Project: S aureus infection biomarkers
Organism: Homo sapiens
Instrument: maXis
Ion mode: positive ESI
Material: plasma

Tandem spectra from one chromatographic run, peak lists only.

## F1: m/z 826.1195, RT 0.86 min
188.0694 (422), 189.0729 (64), 205.0977 (84), 540.0068 (30), 622.0295 (999), 623.0331 (148)

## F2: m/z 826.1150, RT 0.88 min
146.0607 (34), 188.0708 (455), 189.0733 (58), 205.0967 (119), 622.0292 (999), 623.0331 (124)

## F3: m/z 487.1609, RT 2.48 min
209.0765 (548), 210.0804 (34), 226.0251 (80), 301.0719 (999), 302.0771 (113)

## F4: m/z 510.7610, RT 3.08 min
120.0794 (157), 129.1017 (32), 130.0628 (44), 157.0980 (35), 157.1315 (32), 158.0927 (62), 172.0734 (59), 173.0925 (44), 175.0863 (120), 175.1186 (135), 185.1280 (52), 190.0857 (82), 201.0871 (43), 217.0972 (56), 226.0792 (40), 235.1076 (999), 236.1094 (130), 243.1449 (70), 263.1035 (266), 271.1393 (33), 283.1034 (36), 314.1815 (47), 354.1756 (51), 372.1936 (32), 376.1845 (40), 428.2232 (31), 445.2515 (188), 446.2528 (38)

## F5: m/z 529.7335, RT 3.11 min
120.0801 (999), 165.9192 (44), 166.0852 (267), 239.9557 (45), 276.0871 (47), 291.0547 (100), 313.1522 (684), 314.1538 (104), 316.0476 (45), 529.7377 (47)

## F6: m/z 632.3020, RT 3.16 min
102.0529 (164), 120.0792 (999), 141.0638 (404), 157.1344 (142), 158.0937 (218), 159.0752 (734), 175.1184 (448), 187.0706 (808), 188.0783 (214), 233.1651 (263), 235.1098 (372), 243.1440 (269), 244.0920 (325), 261.1214 (192), 284.0863 (246), 289.1162 (215), 302.0997 (170), 314.1758 (197), 320.1237 (335), 341.1076 (226), 359.1188 (363), 371.2010 (197), 445.2495 (769), 446.2504 (163), 478.1869 (157), 506.1877 (216), 574.2918 (526), 575.3044 (232)

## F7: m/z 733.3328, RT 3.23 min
120.0804 (320), 159.0778 (191), 175.0703 (577), 175.1166 (290), 185.0560 (660), 187.0699 (639), 203.0666 (251), 242.0766 (733), 244.0930 (144), 260.0887 (456), 274.1022 (167), 284.0861 (176), 302.0996 (167), 314.1830 (169), 341.1106 (175), 359.1181 (171), 361.1316 (169), 389.1248 (255), 428.1342 (159), 445.2502 (838), 446.1458 (143), 446.2531 (171), 543.1677 (162), 574.2916 (437), 575.3062 (145), 645.3326 (999), 646.3306 (424), 647.3479 (162)

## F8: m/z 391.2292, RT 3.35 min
149.0231 (111), 237.9292 (43), 247.0825 (45), 285.1258 (57), 332.0108 (58), 389.2058 (64), 389.2516 (75), 391.2282 (999)

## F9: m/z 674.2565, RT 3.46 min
102.0556 (117), 118.0874 (149), 130.0502 (200), 145.0630 (245), 157.0623 (223), 159.0788 (106), 175.0728 (383), 175.1064 (295), 185.0541 (787), 187.0761 (153), 190.0864 (118), 203.0686 (171), 242.0749 (359), 255.0639 (96), 428.1445 (96), 438.1238 (121), 480.6972 (114), 492.1498 (132), 558.7041 (101), 567.7008 (174), 616.7470 (281), 617.2510 (156), 624.7254 (301), 625.2170 (124), 625.7322 (94), 626.2391 (96), 665.2273 (155), 674.2573 (999)

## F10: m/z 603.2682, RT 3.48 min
227.0589 (213), 245.0695 (469), 246.0723 (43), 263.0802 (999), 264.0832 (110), 415.1636 (989), 416.1668 (193), 417.1689 (33)

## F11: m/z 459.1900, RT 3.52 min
97.0658 (57), 161.0500 (119), 167.0020 (66), 179.0589 (77), 187.0202 (70), 197.0708 (53), 203.0202 (204), 221.0334 (167), 231.0571 (76), 239.0518 (53), 245.0699 (129), 256.1207 (57), 259.0551 (59), 263.0783 (114), 271.0850 (177), 287.1189 (57), 289.0948 (999), 290.1010 (84), 307.1081 (95)

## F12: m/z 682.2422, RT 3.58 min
102.0516 (75), 120.0797 (999), 129.0996 (79), 169.0618 (71), 175.1101 (123), 187.0703 (106), 214.1182 (89), 228.0922 (68), 230.0774 (74), 240.1352 (156), 253.1205 (120), 295.0952 (106), 313.1112 (91), 341.1088 (86), 359.1136 (81), 364.0548 (67), 437.1370 (107), 455.1631 (76), 463.1784 (75), 491.6552 (75), 542.6919 (98), 570.1448 (94), 594.2002 (81), 614.2175 (79), 615.7275 (72), 622.0171 (145), 649.1755 (177), 682.2430 (553)

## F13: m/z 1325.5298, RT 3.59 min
313.1642 (212), 359.1110 (105), 373.1351 (160), 382.1749 (245), 497.1987 (323), 586.2481 (185), 611.2418 (612), 612.2441 (166), 715.2969 (164), 723.2712 (174), 740.2842 (999), 741.2859 (379), 742.2815 (188), 852.3126 (157), 853.3034 (126), 869.3146 (461), 870.3204 (140), 909.3223 (299), 926.3456 (554), 927.3452 (206), 928.3564 (107), 1028.4064 (118), 1045.3992 (134), 1073.4146 (451), 1074.4226 (336), 1075.4347 (117), 1220.4862 (230), 1221.4948 (166)

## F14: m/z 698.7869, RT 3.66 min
120.0797 (999), 121.0817 (119), 159.0777 (68), 177.0865 (902), 178.0887 (59), 207.1113 (171), 214.1181 (64), 230.0771 (125), 235.1073 (233), 240.1336 (227), 244.0932 (87), 267.1475 (47), 268.1282 (106), 306.1439 (76), 316.1193 (58), 324.1555 (102), 337.1486 (134), 344.1190 (53), 354.1800 (71), 382.1720 (178), 383.1673 (49), 430.1578 (49), 497.1981 (235), 498.2006 (59), 566.2173 (50), 594.2147 (88), 611.2418 (121), 612.2375 (47)

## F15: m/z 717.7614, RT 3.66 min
120.0792 (708), 121.0852 (111), 129.1022 (84), 177.0875 (279), 207.1097 (90), 235.1025 (118), 240.1326 (118), 267.1474 (87), 268.1318 (124), 337.1485 (138), 437.1425 (86), 469.6604 (115), 470.1685 (142), 482.6509 (81), 527.1768 (101), 542.1873 (91), 552.1658 (88), 615.7184 (91), 616.2255 (105), 629.7172 (81), 630.2178 (85), 673.2424 (94), 673.7372 (118), 682.2409 (197), 682.7465 (160), 683.2415 (97), 709.2482 (107), 717.7565 (999)

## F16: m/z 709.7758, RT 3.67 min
103.0511 (51), 120.0800 (999), 121.0839 (134), 159.0764 (62), 177.0877 (652), 178.0913 (50), 207.1114 (201), 214.1206 (58), 230.0747 (67), 235.1096 (144), 237.1177 (45), 240.1322 (77), 267.1506 (54), 268.1326 (60), 306.1445 (50), 324.1485 (79), 337.1437 (42), 346.1302 (101), 364.1728 (40), 382.1711 (96), 383.1815 (56), 497.1986 (73), 519.1844 (61), 549.1830 (42), 550.2311 (123), 571.2111 (47), 612.1997 (45), 679.2759 (60)

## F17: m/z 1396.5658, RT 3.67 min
244.0891 (119), 373.1348 (146), 382.1726 (204), 497.1962 (312), 568.2422 (102), 594.2150 (122), 611.2413 (349), 612.2358 (165), 657.2857 (282), 658.2902 (126), 723.2621 (200), 740.2846 (999), 741.2794 (501), 851.3194 (102), 852.3026 (262), 853.3013 (108), 869.3264 (491), 870.3247 (290), 909.3232 (225), 910.3232 (123), 926.3516 (543), 927.3477 (403), 1045.4285 (154), 1073.4133 (439), 1074.4115 (313), 1075.4027 (111), 1220.4941 (199), 1221.4762 (121)

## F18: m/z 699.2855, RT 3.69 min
102.0512 (39), 103.0541 (38), 120.0797 (999), 121.0828 (85), 159.0756 (80), 177.0864 (602), 178.0901 (41), 185.0560 (40), 207.1121 (140), 230.0772 (82), 235.1078 (185), 240.1333 (202), 244.0919 (85), 268.1289 (89), 298.1058 (38), 306.1458 (61), 316.1175 (46), 324.1561 (90), 337.1479 (114), 344.1203 (45), 373.1311 (64), 382.1724 (113), 430.1593 (48), 497.1990 (144), 498.1860 (38), 594.2167 (49), 611.2437 (45), 612.2329 (37)

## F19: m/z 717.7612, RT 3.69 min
120.0799 (999), 121.0810 (65), 169.0577 (78), 177.0863 (261), 207.1155 (128), 235.1069 (119), 238.0847 (72), 240.1306 (166), 267.1432 (109), 337.1502 (109), 437.1100 (67), 469.6647 (181), 482.6585 (65), 483.1589 (88), 491.6608 (111), 497.2035 (92), 527.1838 (87), 528.1748 (80), 552.1699 (157), 615.7133 (87), 616.2207 (66), 649.1887 (92), 650.1716 (67), 673.7343 (85), 674.2521 (87), 695.2324 (92), 709.7560 (76), 717.7551 (603)

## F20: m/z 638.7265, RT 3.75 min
103.0527 (55), 120.0794 (999), 121.0842 (106), 166.0864 (191), 177.1036 (47), 240.1333 (104), 311.0989 (63), 313.1552 (59), 325.1018 (113), 365.0383 (54), 437.1427 (99), 440.1472 (45), 448.1436 (43), 454.1376 (104), 463.1540 (64), 482.6501 (170), 483.1492 (98), 491.6554 (88), 492.1555 (58), 542.1857 (75), 552.1643 (96), 556.6683 (43), 565.1907 (225), 565.7013 (82), 570.1515 (46), 616.1581 (61), 633.1836 (49), 638.7219 (348)

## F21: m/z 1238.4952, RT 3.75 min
244.0912 (140), 344.1187 (89), 373.1372 (128), 382.1707 (190), 430.1568 (97), 497.1972 (326), 498.1960 (93), 499.2216 (78), 566.2198 (112), 594.2195 (115), 611.2398 (358), 612.2399 (155), 722.2769 (102), 723.2559 (146), 740.2856 (999), 741.2844 (378), 742.2931 (135), 851.3162 (105), 852.3030 (222), 853.3066 (92), 869.3270 (300), 870.3276 (141), 909.3255 (230), 910.3242 (83), 926.3467 (327), 927.3466 (148), 1073.4216 (195), 1074.4202 (129)

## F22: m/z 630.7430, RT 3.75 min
103.0522 (71), 120.0802 (999), 166.0848 (383), 169.0721 (69), 177.1025 (72), 187.0703 (76), 205.1061 (49), 230.0787 (51), 240.1351 (132), 242.0545 (47), 268.1249 (56), 304.6801 (49), 313.1562 (110), 326.1092 (54), 337.1635 (59), 355.1460 (56), 375.1313 (48), 382.1700 (68), 392.1656 (58), 395.1299 (56), 430.1602 (50), 449.2043 (47), 464.1476 (59), 470.1781 (59), 519.2046 (79), 521.2145 (69), 536.2274 (62), 571.2164 (59)

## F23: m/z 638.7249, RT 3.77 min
120.0793 (999), 121.0810 (75), 166.0842 (128), 169.0617 (88), 187.0680 (59), 230.0679 (42), 232.0798 (56), 240.1351 (95), 241.0788 (72), 286.0332 (43), 337.1506 (94), 341.1166 (104), 413.1289 (47), 437.1460 (111), 438.1378 (43), 440.1462 (56), 448.1452 (70), 491.6508 (89), 519.1514 (50), 535.1445 (43), 552.1723 (72), 556.6800 (52), 565.1975 (121), 565.6863 (55), 566.2012 (49), 598.1650 (55), 623.1268 (47), 638.7227 (241)

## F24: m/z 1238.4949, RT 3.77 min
244.0925 (229), 268.1328 (130), 344.1182 (166), 345.1032 (152), 359.1240 (136), 373.1364 (150), 382.1743 (322), 430.1524 (130), 497.1994 (378), 498.1961 (166), 583.2391 (147), 594.2112 (305), 611.2409 (470), 612.2383 (264), 613.2418 (127), 723.2497 (161), 740.2821 (999), 741.2851 (655), 742.2861 (349), 851.3200 (143), 852.3022 (171), 869.3318 (330), 870.3175 (124), 909.3237 (214), 926.3521 (238), 927.3526 (254), 1073.4297 (170), 1074.4183 (163)

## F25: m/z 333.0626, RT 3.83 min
176.9541 (55), 182.0982 (61), 184.1072 (92), 185.1057 (57), 195.0948 (53), 196.0382 (74), 209.1077 (91), 211.0863 (160), 212.0884 (86), 212.1088 (57), 213.0704 (69), 213.1005 (237), 214.1085 (160), 223.0832 (64), 226.0722 (398), 227.0777 (128), 227.1152 (179), 228.0870 (73), 229.0710 (78), 240.0909 (112), 241.0976 (999), 242.1002 (113), 247.0817 (114), 255.0891 (64), 255.1105 (187), 283.1098 (148), 284.1136 (62), 333.0634 (285)

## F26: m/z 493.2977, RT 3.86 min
97.0640 (59), 125.0591 (72), 143.0699 (227), 161.0793 (142), 162.0891 (24), 211.1367 (25), 229.1428 (514), 230.1534 (31), 247.1535 (60), 269.1363 (62), 303.1112 (78), 304.8195 (26), 320.1402 (39), 394.1560 (23), 465.9591 (24), 491.1617 (28), 491.2902 (34), 493.2999 (999)

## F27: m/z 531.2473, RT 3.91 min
227.0584 (89), 245.0695 (239), 263.0801 (244), 285.1005 (227), 286.1053 (31), 303.1109 (999), 304.1148 (131), 321.1215 (30), 531.2468 (55)

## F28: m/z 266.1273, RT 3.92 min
97.1004 (107), 107.0842 (81), 125.0951 (169), 153.0233 (185), 154.0238 (41), 165.0213 (64), 171.0335 (144), 171.0978 (36), 183.0317 (52), 189.0439 (435), 189.1095 (73), 190.0435 (66), 191.0392 (41), 197.0479 (62), 201.0450 (85), 207.0564 (61), 209.0471 (316), 210.0533 (52), 215.0575 (59), 219.0521 (34), 227.0590 (623), 228.0607 (86), 229.1421 (132), 245.0679 (999), 246.0729 (143), 247.0679 (58), 249.0618 (37), 263.0825 (231)

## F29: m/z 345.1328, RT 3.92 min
145.1008 (52), 153.0222 (50), 160.0740 (411), 171.0326 (61), 183.0320 (76), 189.0441 (143), 199.0259 (51), 209.0452 (180), 215.1202 (66), 227.0577 (685), 228.0592 (49), 245.0185 (53), 245.0693 (999), 247.0718 (89), 259.0481 (54), 261.0464 (113), 263.0801 (485), 264.0889 (61), 265.0680 (50), 283.1162 (49), 303.1133 (324), 326.1217 (50)

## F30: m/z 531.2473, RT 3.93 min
209.0464 (34), 227.0595 (83), 245.0686 (315), 246.0696 (32), 263.0804 (307), 264.0829 (42), 285.0995 (224), 303.1106 (999), 304.1136 (116), 321.1224 (35), 531.2493 (41)

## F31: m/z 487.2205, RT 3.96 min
189.0446 (41), 209.0466 (95), 227.0219 (37), 227.0588 (263), 228.0505 (30), 245.0685 (835), 246.0696 (60), 261.0365 (48), 263.0791 (999), 264.0829 (150), 268.0837 (47), 269.1375 (61), 281.0876 (44), 285.1020 (252), 286.0973 (54), 303.0697 (37), 303.1118 (494), 304.1142 (125)

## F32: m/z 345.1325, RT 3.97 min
153.0249 (44), 171.0266 (52), 179.0319 (55), 183.0221 (39), 189.0388 (111), 191.0278 (40), 201.0425 (39), 209.0474 (244), 210.0594 (50), 215.1188 (89), 225.0179 (51), 225.0810 (44), 227.0594 (529), 228.0630 (63), 244.0305 (52), 245.0692 (999), 246.0711 (117), 248.0643 (43), 250.0721 (52), 259.0912 (43), 262.0490 (56), 263.0348 (48), 263.0798 (543), 264.0829 (58), 268.0942 (48), 277.0939 (43), 285.0943 (50), 303.1125 (92)

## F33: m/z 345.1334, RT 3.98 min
123.0721 (44), 125.0943 (54), 153.0265 (64), 165.0165 (74), 171.0318 (89), 189.0423 (226), 201.0441 (52), 209.0479 (184), 215.1204 (55), 227.0587 (699), 245.0323 (60), 245.0695 (871), 246.0684 (52), 259.0723 (47), 263.0273 (54), 263.0793 (999), 264.0791 (47), 265.0797 (61), 285.1048 (49), 303.1084 (95)

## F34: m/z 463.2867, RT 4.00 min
147.0979 (24), 203.0688 (88), 263.0830 (47), 281.0731 (25), 288.1588 (117), 289.1622 (49), 461.2702 (36), 463.2879 (999)

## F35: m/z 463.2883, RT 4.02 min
137.0605 (82), 174.0875 (23), 203.0712 (326), 204.0702 (64), 245.0643 (31), 287.1322 (24), 288.1601 (280), 289.1590 (34), 461.2618 (31), 463.2867 (999)

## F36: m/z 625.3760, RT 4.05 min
393.9728 (34), 475.9920 (39), 477.9892 (54), 540.0049 (146), 541.0063 (36), 558.0177 (55), 622.0289 (999), 623.0329 (340), 625.3770 (92)

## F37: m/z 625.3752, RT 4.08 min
393.9701 (39), 415.9691 (32), 455.9850 (43), 475.9925 (32), 477.9902 (52), 540.0067 (148), 541.0067 (34), 558.0176 (51), 622.0300 (999), 623.0330 (316), 625.3795 (54)

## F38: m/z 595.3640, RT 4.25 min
86.0617 (79), 183.0645 (46), 215.1326 (49), 283.1476 (88), 299.1162 (68), 317.1274 (116), 319.1290 (46), 335.1400 (65), 337.1622 (67), 593.3479 (84), 595.3668 (999)

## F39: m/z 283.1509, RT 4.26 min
95.0359 (61), 101.9530 (57), 150.0790 (63), 155.9819 (70), 175.0262 (97), 195.0294 (88), 213.0443 (188), 215.0386 (53), 231.0574 (171), 232.0457 (89), 245.0850 (56), 249.0620 (92), 250.0668 (55), 283.1512 (999)

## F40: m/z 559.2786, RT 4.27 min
213.0437 (40), 231.0514 (75), 249.0672 (94), 277.0990 (35), 283.1549 (38), 297.1711 (35), 299.1191 (106), 300.1177 (35), 317.1265 (999), 318.1264 (124), 377.0367 (33)

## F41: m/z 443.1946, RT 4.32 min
189.0425 (38), 209.0475 (50), 227.0587 (118), 241.0747 (286), 245.0691 (265), 259.0850 (719), 260.0873 (76), 277.0955 (999), 278.0992 (107)

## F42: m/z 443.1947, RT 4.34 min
189.0443 (52), 209.0479 (54), 227.0586 (128), 241.0742 (251), 245.0698 (298), 259.0845 (650), 260.0876 (52), 277.0957 (999), 278.0992 (122)

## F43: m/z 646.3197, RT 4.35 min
241.0755 (191), 245.0677 (38), 259.0851 (657), 260.0859 (65), 277.0952 (999), 278.0981 (159), 443.1488 (49), 443.1952 (658), 444.2000 (154), 445.1966 (41)

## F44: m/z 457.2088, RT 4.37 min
123.0845 (53), 189.0493 (69), 211.0625 (63), 227.0696 (79), 239.1258 (312), 240.1234 (111), 241.0784 (155), 245.0745 (66), 255.0913 (375), 255.1633 (58), 256.0935 (109), 259.0855 (651), 260.0927 (168), 273.1009 (464), 274.1024 (85), 275.1359 (63), 277.0955 (999), 278.1010 (185), 290.0392 (50), 291.1102 (731), 292.1172 (173), 293.1153 (59), 309.1187 (73), 457.2140 (109)

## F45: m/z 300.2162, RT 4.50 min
100.0746 (273), 128.0699 (999), 129.0738 (139), 142.0870 (740), 143.0823 (108), 154.9886 (48), 188.0943 (147), 189.0421 (64), 209.0509 (46), 215.0634 (65), 227.0570 (110), 245.0682 (103), 254.2115 (79), 259.0763 (59), 277.1085 (56)

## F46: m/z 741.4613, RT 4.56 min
164.1019 (49), 264.1359 (45), 268.0951 (55), 330.1444 (53), 741.4614 (999)

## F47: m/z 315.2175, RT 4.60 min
153.0160 (82), 157.1003 (106), 171.0287 (85), 175.1148 (90), 183.0274 (76), 189.0431 (182), 191.0247 (85), 201.0443 (61), 207.0555 (116), 209.0479 (182), 212.0563 (58), 227.0582 (621), 229.0677 (64), 231.0650 (53), 235.1324 (58), 245.0690 (999), 246.0681 (52), 263.0809 (267)

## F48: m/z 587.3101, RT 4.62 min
245.0696 (55), 263.0799 (61), 313.1317 (266), 314.1347 (42), 331.1424 (999), 332.1455 (149), 587.3098 (90)

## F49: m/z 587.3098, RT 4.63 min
245.0689 (61), 263.0793 (82), 313.1316 (249), 314.1348 (38), 331.1423 (999), 332.1454 (159), 587.3100 (79)

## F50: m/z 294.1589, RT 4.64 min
97.1010 (217), 98.1021 (49), 107.0840 (92), 125.0949 (386), 126.0983 (36), 135.0787 (41), 153.0195 (50), 171.0316 (85), 171.0987 (78), 183.0299 (36), 189.0419 (211), 189.1121 (164), 191.0394 (36), 201.0415 (46), 209.0485 (234), 221.1538 (35), 227.0581 (517), 228.0628 (63), 245.0692 (999), 246.0726 (99), 257.1724 (88), 258.1737 (34), 263.0797 (494), 264.0848 (58)

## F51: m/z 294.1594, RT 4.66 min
97.1020 (195), 107.0869 (123), 109.0998 (42), 119.0830 (44), 125.0960 (249), 137.0471 (42), 143.1092 (42), 153.0208 (90), 165.0605 (40), 171.0063 (66), 171.0292 (93), 171.0999 (203), 183.0314 (40), 189.0433 (161), 189.1140 (209), 190.1147 (54), 201.0410 (87), 209.0491 (225), 227.0584 (455), 229.0659 (59), 239.1690 (75), 245.0677 (999), 246.0721 (150), 249.0661 (71), 257.1740 (83), 258.1761 (55), 263.0788 (463), 267.0704 (48)
